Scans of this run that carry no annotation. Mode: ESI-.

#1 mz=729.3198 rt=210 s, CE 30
high [25-100%]: 669.291
mid [5-25%]: 397.126; 669.322
low [0-5%]: 415.143

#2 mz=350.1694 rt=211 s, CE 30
high [25-100%]: 172.112; 314.177

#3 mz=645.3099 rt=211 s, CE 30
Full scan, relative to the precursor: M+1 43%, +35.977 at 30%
high [25-100%]: 247.179; 397.133

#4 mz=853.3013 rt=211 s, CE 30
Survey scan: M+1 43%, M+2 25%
high [25-100%]: 733.276; 793.265; 793.291; 853.297
mid [5-25%]: 535.086

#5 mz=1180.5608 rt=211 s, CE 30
high [25-100%]: 1136.583; 1180.555

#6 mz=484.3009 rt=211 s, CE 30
high [25-100%]: 484.284; 484.309

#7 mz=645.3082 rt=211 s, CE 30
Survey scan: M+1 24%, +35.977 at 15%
high [25-100%]: 397.140; 415.143
mid [5-25%]: 59.017; 485.281

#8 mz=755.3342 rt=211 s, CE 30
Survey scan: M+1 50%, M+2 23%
high [25-100%]: 695.307
mid [5-25%]: 419.095; 439.116; 673.361; 695.366

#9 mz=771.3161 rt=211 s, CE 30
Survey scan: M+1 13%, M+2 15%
high [25-100%]: 711.258; 711.288
mid [5-25%]: 397.141; 453.090

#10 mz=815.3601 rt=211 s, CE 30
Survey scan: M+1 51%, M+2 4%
high [25-100%]: 695.309
mid [5-25%]: 141.016; 357.204; 397.133; 693.113

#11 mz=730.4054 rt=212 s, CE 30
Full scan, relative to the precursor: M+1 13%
high [25-100%]: 730.411
mid [5-25%]: 670.293; 700.402
low [0-5%]: 59.014; 61.987; 151.026; 430.247; 594.286; 712.386

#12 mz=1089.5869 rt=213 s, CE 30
high [25-100%]: 1089.581
low [0-5%]: 61.988

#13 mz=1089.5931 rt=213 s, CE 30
high [25-100%]: 1089.587
low [0-5%]: 1089.726

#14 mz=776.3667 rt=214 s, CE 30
high [25-100%]: 746.359; 746.383; 758.331; 758.383; 776.360
mid [5-25%]: 746.335; 746.416; 746.740

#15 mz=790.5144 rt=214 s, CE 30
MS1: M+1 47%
high [25-100%]: 790.522
low [0-5%]: 670.281; 670.303; 776.542; 787.985

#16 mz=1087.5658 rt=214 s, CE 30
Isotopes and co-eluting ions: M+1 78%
high [25-100%]: 1087.574
low [0-5%]: 61.992; 119.949

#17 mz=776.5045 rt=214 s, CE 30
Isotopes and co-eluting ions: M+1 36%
high [25-100%]: 776.508
low [0-5%]: 746.374; 758.364

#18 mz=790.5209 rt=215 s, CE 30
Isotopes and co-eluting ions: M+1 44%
high [25-100%]: 790.522
low [0-5%]: 241.008; 776.487; 776.515

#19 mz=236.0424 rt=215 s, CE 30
high [25-100%]: 61.989

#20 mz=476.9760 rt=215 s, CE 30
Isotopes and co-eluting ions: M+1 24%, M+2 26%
high [25-100%]: 374.940
mid [5-25%]: 318.980; 416.952

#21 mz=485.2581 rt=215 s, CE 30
high [25-100%]: 201.024; 485.256
mid [5-25%]: 201.015

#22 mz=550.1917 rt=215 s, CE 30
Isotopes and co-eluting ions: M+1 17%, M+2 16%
high [25-100%]: 175.050

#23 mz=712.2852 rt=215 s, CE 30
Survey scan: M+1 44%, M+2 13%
high [25-100%]: 712.283

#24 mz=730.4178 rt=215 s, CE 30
high [25-100%]: 670.286; 700.391; 730.410
low [0-5%]: 59.015

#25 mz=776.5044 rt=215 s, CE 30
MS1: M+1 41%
high [25-100%]: 776.508
low [0-5%]: 746.384; 774.033

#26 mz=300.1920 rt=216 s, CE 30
high [25-100%]: 130.090; 169.103
mid [5-25%]: 61.990

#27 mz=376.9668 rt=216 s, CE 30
high [25-100%]: 59.013; 217.002; 245.982; 265.151; 276.921

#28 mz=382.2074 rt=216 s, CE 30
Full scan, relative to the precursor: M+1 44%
high [25-100%]: 61.991

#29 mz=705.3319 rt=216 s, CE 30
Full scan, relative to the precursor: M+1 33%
high [25-100%]: 247.156; 397.133; 415.142; 645.313
mid [5-25%]: 101.019

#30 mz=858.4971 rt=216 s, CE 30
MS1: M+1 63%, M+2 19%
high [25-100%]: 776.511; 798.465
mid [5-25%]: 798.503; 858.490; 858.502

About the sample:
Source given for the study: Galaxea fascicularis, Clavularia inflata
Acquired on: ABI Sciex 6600 TripleTOF
Run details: treatment: heat stress (33 °C); time: 72 h; method: HILIC, negative mode; material: whole coral holobiont; chromatography: HILIC; ACQUITY UPLC BEH Amide (100 x 2.1mm,1.7um)
Study: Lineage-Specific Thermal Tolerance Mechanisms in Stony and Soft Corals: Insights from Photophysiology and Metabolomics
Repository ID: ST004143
